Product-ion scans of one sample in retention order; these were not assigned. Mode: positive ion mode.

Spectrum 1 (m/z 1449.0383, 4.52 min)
Peak m/z|height
729.404|1.00
730.407|0.41
535.296|0.41
632.350|0.28
438.242|0.23
614.339|0.15
876.476|0.11
536.299|0.11
731.410|0.10
633.353|0.10
1259.356|0.08
1259.020|0.08
877.478|0.06
1259.689|0.06
439.245|0.06
615.342|0.05
341.188|0.05
420.231|0.05
226.122|0.04
517.285|0.04
1449.037|0.04
1444.793|0.04
1258.688|0.04
1445.124|0.04
264.175|0.04
1260.023|0.03
1444.461|0.03
195.116|0.03

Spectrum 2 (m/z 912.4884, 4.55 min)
Peak m/z|height
217.140|1.00
129.104|0.57
172.118|0.40
136.078|0.32
86.098|0.29
667.352|0.22
212.107|0.22
245.135|0.21
226.121|0.21
155.084|0.20
70.067|0.19
323.176|0.19
376.193|0.19
473.248|0.18
325.193|0.18
227.106|0.17
297.197|0.17
302.155|0.16
570.303|0.16
169.101|0.15
120.083|0.14
861.459|0.14
850.459|0.13
292.170|0.13
195.116|0.12
166.090|0.12
618.328|0.12
279.137|0.12

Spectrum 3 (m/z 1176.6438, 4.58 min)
Peak m/z|height
729.404|1.00
535.297|0.61
438.241|0.39
730.406|0.36
632.348|0.36
614.340|0.24
876.474|0.18
341.188|0.17
536.297|0.17
195.115|0.16
420.230|0.16
226.123|0.15
323.176|0.15
662.373|0.14
1024.548|0.14
732.383|0.13
439.244|0.13
126.057|0.13
264.176|0.12
731.407|0.12
339.209|0.12
661.378|0.12
167.120|0.11
615.340|0.11
585.315|0.10
877.473|0.10
1025.544|0.09
633.356|0.09

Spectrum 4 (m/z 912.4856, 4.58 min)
Peak m/z|height
217.140|1.00
129.104|0.61
172.118|0.35
136.078|0.32
86.098|0.26
245.137|0.24
212.107|0.24
84.082|0.18
230.118|0.17
227.104|0.14
155.084|0.14
120.083|0.13
297.199|0.12
223.111|0.12
215.144|0.12
226.123|0.12
667.357|0.11
244.133|0.11
218.144|0.11
325.189|0.11
166.089|0.10
468.252|0.10
270.147|0.09
861.459|0.09
70.067|0.09
612.310|0.09
169.098|0.09
474.259|0.09

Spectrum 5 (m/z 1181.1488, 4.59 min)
Peak m/z|height
729.404|1.00
730.404|0.53
535.294|0.51
632.348|0.42
438.242|0.41
195.116|0.27
1121.602|0.22
614.341|0.22
1121.946|0.21
536.301|0.20
226.121|0.19
323.177|0.19
661.377|0.19
339.208|0.18
1024.550|0.18
268.169|0.16
876.478|0.16
264.175|0.16
420.228|0.16
731.406|0.15
633.353|0.15
1122.274|0.15
615.346|0.14
167.120|0.14
1121.274|0.13
1122.614|0.13
662.378|0.13
116.072|0.12

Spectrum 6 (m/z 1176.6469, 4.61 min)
Peak m/z|height
729.404|1.00
535.294|0.56
730.404|0.42
632.349|0.42
438.242|0.42
614.337|0.29
536.299|0.20
662.375|0.17
1024.535|0.16
341.187|0.16
420.228|0.15
226.123|0.14
876.469|0.14
633.354|0.14
731.415|0.14
732.385|0.13
661.377|0.13
615.343|0.13
681.871|0.12
517.289|0.12
264.177|0.11
557.314|0.10
217.141|0.10
323.182|0.09
116.073|0.09
339.207|0.09
1121.946|0.09
268.167|0.09

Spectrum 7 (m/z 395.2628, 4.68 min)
Peak m/z|height
212.204|1.00
110.074|0.12
213.205|0.11
155.146|0.10
123.082|0.05
231.128|0.04
225.104|0.04
93.049|0.03
384.192|0.03
156.147|0.03
176.121|0.03

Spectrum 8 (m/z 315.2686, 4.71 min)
Peak m/z|height
212.204|1.00
155.145|0.17
213.208|0.11
95.087|0.02
83.087|0.02
85.103|0.02
156.149|0.02
137.134|0.02

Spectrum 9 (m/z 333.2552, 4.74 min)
Peak m/z|height
333.255|1.00
149.060|0.10
110.076|0.04

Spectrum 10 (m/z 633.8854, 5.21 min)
Peak m/z|height
133.088|1.00
89.061|0.67
177.114|0.41
124.082|0.37
102.069|0.36
146.095|0.19
155.099|0.15
144.079|0.13
80.056|0.13
168.109|0.12
188.105|0.12
87.047|0.12
221.143|0.10
166.092|0.10
136.076|0.09
73.029|0.09
210.119|0.08
131.073|0.07
190.121|0.07
331.176|0.07
631.884|0.06
631.379|0.06
243.125|0.06
134.091|0.06
178.118|0.06
481.274|0.06
199.129|0.05
133.061|0.05

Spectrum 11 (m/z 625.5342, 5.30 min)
Peak m/z|height
622.034|1.00
623.036|0.25
540.012|0.15
133.087|0.07
477.994|0.06
393.974|0.04
177.113|0.04
89.062|0.04
475.996|0.03
558.020|0.03
102.069|0.03
455.992|0.03
541.017|0.02
413.982|0.02
146.096|0.02
124.081|0.02
269.938|0.02
351.967|0.02
144.079|0.01
415.982|0.01
80.057|0.01
289.950|0.01
73.029|0.01
168.111|0.01
221.142|0.01
457.980|0.01

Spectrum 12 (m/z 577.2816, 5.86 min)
Peak m/z|height
311.127|1.00
142.939|0.22
312.131|0.15
313.124|0.04
329.139|0.03
289.145|0.02
120.957|0.02
144.936|0.01
291.142|0.01
330.141|0.01
89.060|0.01

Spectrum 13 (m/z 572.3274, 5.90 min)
Peak m/z|height
289.144|1.00
120.956|0.67
311.127|0.59
142.938|0.14
290.148|0.14
307.160|0.07
291.146|0.06
154.934|0.03
138.967|0.03
122.953|0.03
133.086|0.03
305.105|0.02
329.135|0.02
119.090|0.02
190.955|0.02
123.931|0.01
166.090|0.01

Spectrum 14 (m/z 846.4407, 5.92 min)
Peak m/z|height
119.086|1.00
415.212|0.92
311.126|0.44
135.081|0.38
416.216|0.25
281.139|0.24
120.089|0.11
312.130|0.08
147.065|0.07
437.194|0.05
282.142|0.05
129.056|0.04
136.084|0.04
417.219|0.04
313.126|0.03
295.116|0.03
133.065|0.03
432.238|0.02
329.135|0.02
107.085|0.02
142.940|0.01
111.044|0.01
397.199|0.01
283.145|0.01

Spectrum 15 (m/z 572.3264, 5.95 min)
Peak m/z|height
289.145|1.00
120.957|0.62
311.126|0.50
142.939|0.17
290.149|0.16
291.138|0.06
307.156|0.05
154.932|0.03
177.113|0.03
329.136|0.03
136.921|0.02
144.077|0.02
313.278|0.02
359.135|0.02
124.082|0.02
122.951|0.02

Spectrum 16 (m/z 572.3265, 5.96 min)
Peak m/z|height
289.145|1.00
120.957|0.80
311.126|0.62
290.148|0.12
142.938|0.11
291.146|0.07
138.966|0.05
307.152|0.04
329.135|0.04
121.955|0.03
154.931|0.02
133.088|0.02
313.281|0.02
177.115|0.02
122.952|0.02
292.142|0.02
175.102|0.02

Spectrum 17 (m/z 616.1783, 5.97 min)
Peak m/z|height
616.178|1.00
557.165|0.32
558.164|0.11
311.125|0.08
614.183|0.07
559.169|0.05
89.060|0.03
133.087|0.02
154.933|0.02
556.172|0.02
498.152|0.02
555.171|0.02
540.003|0.02
195.959|0.02
359.145|0.02
147.100|0.02
475.990|0.01
142.939|0.01
120.954|0.01
342.131|0.01
341.132|0.01
477.994|0.01
543.148|0.01
324.120|0.01
558.019|0.01
289.145|0.01
113.059|0.01
177.948|0.01

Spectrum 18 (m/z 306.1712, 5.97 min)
Peak m/z|height
136.921|1.00
154.932|0.76
172.942|0.25
190.954|0.19
225.153|0.09
261.173|0.07
140.915|0.07
304.310|0.07
174.940|0.07
138.920|0.06
192.950|0.06
243.170|0.05
303.307|0.05
156.929|0.05

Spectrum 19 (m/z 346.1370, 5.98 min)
Peak m/z|height
136.922|1.00
154.933|0.88
172.943|0.50
190.955|0.23
341.127|0.10
305.109|0.08
323.119|0.08
156.928|0.06
225.151|0.05
243.163|0.04
264.267|0.04
138.916|0.04
261.171|0.03
192.953|0.03
210.889|0.02
265.268|0.02
174.939|0.02

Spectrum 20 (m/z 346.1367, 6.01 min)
Peak m/z|height
136.922|1.00
154.932|0.66
172.943|0.47
190.954|0.22
305.109|0.07
184.074|0.07
156.929|0.06
323.120|0.06
243.165|0.06
261.174|0.06
265.271|0.05
341.131|0.05
138.915|0.04
264.268|0.02

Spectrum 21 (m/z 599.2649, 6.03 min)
Peak m/z|height
311.127|1.00
312.129|0.19
313.125|0.15
142.939|0.14
329.138|0.06
599.266|0.05
314.127|0.02
89.061|0.02
144.934|0.02
133.084|0.02
331.131|0.02
160.950|0.01
124.081|0.01
339.290|0.01
177.112|0.01

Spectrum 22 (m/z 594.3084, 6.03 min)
Peak m/z|height
311.126|1.00
142.939|0.16
312.130|0.12
329.138|0.04
313.124|0.03
133.087|0.02
256.870|0.02
124.081|0.01
292.893|0.01
89.060|0.01
274.881|0.01
120.956|0.01
289.143|0.01

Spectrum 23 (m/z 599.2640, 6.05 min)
Peak m/z|height
311.127|1.00
312.130|0.19
142.939|0.17
313.125|0.11
599.264|0.05
329.137|0.04
133.086|0.03
314.129|0.02
164.920|0.02
89.061|0.02
73.028|0.01
339.296|0.01
103.076|0.01

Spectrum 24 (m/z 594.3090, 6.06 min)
Peak m/z|height
311.127|1.00
142.939|0.15
312.130|0.14
313.122|0.05
329.136|0.04
133.088|0.01
89.060|0.01
256.871|0.01
292.891|0.01

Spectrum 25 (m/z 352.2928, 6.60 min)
Peak m/z|height
184.073|1.00
264.269|0.61
125.000|0.19
265.271|0.14
86.097|0.07
82.066|0.03
185.076|0.03
256.262|0.02
104.108|0.02
98.984|0.02
266.276|0.02
81.069|0.01
95.084|0.01

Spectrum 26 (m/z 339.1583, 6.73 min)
Peak m/z|height
142.939|1.00
339.160|0.46
184.075|0.15
264.268|0.11
144.935|0.05
86.097|0.03

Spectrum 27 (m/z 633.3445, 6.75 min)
Peak m/z|height
339.158|1.00
340.160|0.15
142.939|0.14
341.154|0.07
357.173|0.04
102.067|0.02
184.076|0.02
317.183|0.01
495.435|0.01
89.061|0.01
122.952|0.01
117.091|0.01

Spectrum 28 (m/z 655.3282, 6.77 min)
Peak m/z|height
339.159|1.00
340.161|0.21
341.156|0.12
142.938|0.10
655.327|0.08
357.168|0.05
511.462|0.04
89.061|0.04
144.078|0.04
133.086|0.02
184.075|0.02
177.114|0.02
124.083|0.02
342.160|0.02
102.069|0.02
80.055|0.01
358.171|0.01
146.096|0.01
653.384|0.01

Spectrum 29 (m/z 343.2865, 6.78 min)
Peak m/z|height
184.073|1.00
264.269|0.60
86.097|0.20
125.000|0.15
105.034|0.07
185.077|0.05
265.273|0.04
95.073|0.03
98.984|0.03
163.076|0.03
135.045|0.03
91.054|0.02

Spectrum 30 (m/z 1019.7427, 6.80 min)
Peak m/z|height
725.558|1.00
666.485|0.43
726.560|0.41
542.491|0.18
667.485|0.17
727.564|0.11
543.495|0.06
184.075|0.06
668.500|0.04
86.097|0.03
146.981|0.02
728.563|0.02
727.511|0.02
339.156|0.02
520.505|0.01
667.433|0.01
496.354|0.01
725.681|0.01
563.504|0.01

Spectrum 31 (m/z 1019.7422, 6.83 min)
Peak m/z|height
725.556|1.00
726.559|0.49
666.486|0.45
542.490|0.20
667.486|0.18
543.496|0.11
727.565|0.08
184.074|0.04
668.480|0.04
104.106|0.03
703.580|0.03
86.096|0.02
136.075|0.02
146.981|0.02

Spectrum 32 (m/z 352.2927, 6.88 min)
Peak m/z|height
184.074|1.00
264.269|0.76
125.001|0.20
265.274|0.13
86.097|0.06
82.066|0.05
185.077|0.05
256.262|0.02
266.274|0.02
98.985|0.02
186.080|0.01
93.069|0.01
107.084|0.01
264.226|0.01

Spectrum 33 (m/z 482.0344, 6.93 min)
Peak m/z|height
310.312|1.00
184.074|0.42
311.317|0.25
339.292|0.24
264.271|0.22
371.260|0.19
371.769|0.18
140.068|0.11
124.999|0.09
180.954|0.09
162.947|0.09
198.972|0.07
362.766|0.07
362.252|0.06
221.127|0.06
340.291|0.05

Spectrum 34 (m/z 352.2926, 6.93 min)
Peak m/z|height
184.074|1.00
264.270|0.59
125.000|0.17
265.272|0.11
86.098|0.08
185.077|0.05
166.064|0.03
256.263|0.03
82.066|0.03
104.107|0.01
186.076|0.01
135.116|0.01
95.085|0.01
266.274|0.01

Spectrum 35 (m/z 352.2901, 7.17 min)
Peak m/z|height
184.074|1.00
264.270|0.77
125.000|0.23
265.272|0.15
86.097|0.12
185.078|0.06
256.263|0.05
266.272|0.03
166.062|0.02
98.983|0.02
82.066|0.02
95.086|0.02
93.071|0.01
104.107|0.01
96.084|0.01
87.098|0.01
135.117|0.01
81.070|0.01
85.102|0.01
123.116|0.01

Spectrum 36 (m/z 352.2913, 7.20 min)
Peak m/z|height
184.074|1.00
264.268|0.66
125.000|0.22
265.272|0.13
86.097|0.10
185.078|0.06
82.066|0.03
256.265|0.03
98.985|0.03
95.086|0.02
93.072|0.01
236.240|0.01
186.081|0.01

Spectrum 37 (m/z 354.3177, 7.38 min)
Peak m/z|height
184.074|1.00
264.269|0.68
125.000|0.23
265.271|0.14
86.098|0.09
185.078|0.06
82.065|0.03
166.063|0.02
98.985|0.02
256.264|0.02
236.237|0.02
79.053|0.02
107.087|0.01
87.101|0.01
96.083|0.01
109.104|0.01
110.098|0.01
230.142|0.01
257.271|0.01

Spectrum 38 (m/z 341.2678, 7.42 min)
Peak m/z|height
184.074|1.00
264.269|0.54
125.001|0.19
265.272|0.12
86.098|0.06
341.267|0.05
104.108|0.04
79.055|0.02
96.081|0.02
256.263|0.02
236.235|0.02

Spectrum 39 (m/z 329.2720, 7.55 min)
Peak m/z|height
184.073|1.00
264.268|0.35
124.999|0.14
236.235|0.14
265.277|0.08
82.067|0.07
86.096|0.06
96.080|0.05
105.034|0.05
136.931|0.04

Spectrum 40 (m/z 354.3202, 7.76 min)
Peak m/z|height
184.074|1.00
264.270|0.69
125.000|0.23
265.274|0.10
86.097|0.08
185.077|0.06
82.063|0.04
256.266|0.02
166.063|0.02
98.985|0.02
108.081|0.02
81.056|0.02
96.081|0.01
148.090|0.01
230.141|0.01
236.235|0.01

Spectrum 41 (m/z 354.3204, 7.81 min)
Peak m/z|height
184.073|1.00
264.270|0.64
125.000|0.21
265.273|0.14
86.098|0.08
82.065|0.04
185.077|0.04
96.082|0.03
256.263|0.03
104.107|0.02
230.139|0.02
98.985|0.02
97.102|0.02
236.235|0.02
123.042|0.02

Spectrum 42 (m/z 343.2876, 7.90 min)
Peak m/z|height
184.073|1.00
264.270|0.68
125.001|0.14
86.098|0.09
185.078|0.07
265.269|0.06
82.065|0.04

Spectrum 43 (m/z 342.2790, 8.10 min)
Peak m/z|height
184.074|1.00
262.255|0.65
264.270|0.28
340.396|0.28
125.001|0.24
185.074|0.13
86.098|0.10
82.065|0.10
98.984|0.06
263.256|0.06
256.264|0.06
265.272|0.06
95.082|0.05
340.362|0.05

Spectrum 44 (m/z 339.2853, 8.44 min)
Peak m/z|height
184.074|1.00
86.096|0.15
125.000|0.11
166.064|0.05
81.068|0.04
262.255|0.04

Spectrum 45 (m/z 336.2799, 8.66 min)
Peak m/z|height
184.075|1.00
250.254|0.33
124.999|0.18
86.096|0.09
251.262|0.07
264.270|0.05
185.080|0.05

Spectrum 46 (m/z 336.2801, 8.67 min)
Peak m/z|height
184.074|1.00
250.253|0.49
124.999|0.30
86.096|0.11
264.275|0.10
251.258|0.07
265.275|0.05

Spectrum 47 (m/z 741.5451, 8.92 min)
Peak m/z|height
184.074|1.00
605.552|0.37
599.506|0.21
561.491|0.20
282.281|0.16
361.275|0.13
682.481|0.11
558.489|0.09
600.513|0.09
741.551|0.08
601.521|0.07
313.274|0.07
683.485|0.06
559.492|0.05
95.087|0.04
185.078|0.04
203.181|0.03
121.102|0.03
362.280|0.03
146.983|0.03
339.293|0.03
378.277|0.03
283.281|0.03
602.523|0.03
573.494|0.02
314.278|0.02
135.118|0.02
149.133|0.02

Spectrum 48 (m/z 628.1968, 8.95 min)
Peak m/z|height
355.072|1.00
223.065|0.52
299.063|0.37
356.072|0.35
285.011|0.34
359.031|0.24
371.103|0.24
225.044|0.23
357.070|0.20
281.052|0.19
267.000|0.15
429.091|0.12
341.018|0.11
300.065|0.11
224.065|0.10
286.013|0.10
149.045|0.08
360.031|0.08
73.047|0.08
207.034|0.07
372.104|0.07
287.008|0.06
282.052|0.06
297.084|0.06
342.020|0.06
373.096|0.05
167.057|0.05
430.090|0.05

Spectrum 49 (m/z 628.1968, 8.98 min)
Peak m/z|height
355.071|1.00
223.063|0.71
299.065|0.40
285.010|0.39
356.071|0.38
281.052|0.26
267.002|0.23
371.101|0.20
225.042|0.20
359.032|0.15
286.012|0.14
341.018|0.13
207.034|0.11
357.068|0.11
224.066|0.11
429.089|0.10
373.092|0.09
167.056|0.09
301.057|0.09
358.069|0.08
149.047|0.08
268.002|0.08
360.032|0.07
372.099|0.07
300.060|0.07
411.351|0.06
430.088|0.06
73.050|0.05

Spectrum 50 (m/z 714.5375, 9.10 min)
Peak m/z|height
184.074|1.00
577.521|0.24
573.491|0.23
574.496|0.11
337.275|0.10
578.546|0.09
575.503|0.08
164.009|0.07
280.265|0.05
311.259|0.05
120.967|0.05
185.077|0.04
523.475|0.04
237.223|0.04
338.280|0.03
308.295|0.03
339.290|0.03
712.500|0.03
714.531|0.03
711.519|0.03
95.086|0.03
195.005|0.03
125.000|0.03
549.489|0.03
135.116|0.03
571.474|0.03
655.470|0.03
528.479|0.02

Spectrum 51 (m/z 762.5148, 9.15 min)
Peak m/z|height
577.521|1.00
184.074|0.81
578.525|0.40
575.505|0.31
621.488|0.31
164.008|0.22
627.536|0.22
762.506|0.19
146.982|0.17
705.487|0.16
576.507|0.15
341.306|0.15
719.462|0.13
308.296|0.13
339.291|0.13
625.522|0.11
622.491|0.11
185.079|0.09
599.504|0.09
95.087|0.08
579.525|0.08
720.464|0.08
313.276|0.07
265.252|0.07
239.237|0.06
120.969|0.06
324.253|0.06
549.491|0.06

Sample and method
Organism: Homo sapiens
Acquired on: maXis
Preparation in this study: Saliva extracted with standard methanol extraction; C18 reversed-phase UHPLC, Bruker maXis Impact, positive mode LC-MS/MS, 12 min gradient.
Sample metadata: material: saliva; extract: methanol; time: time point 9
Data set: SEED - Saliva Metabolomics
Accession: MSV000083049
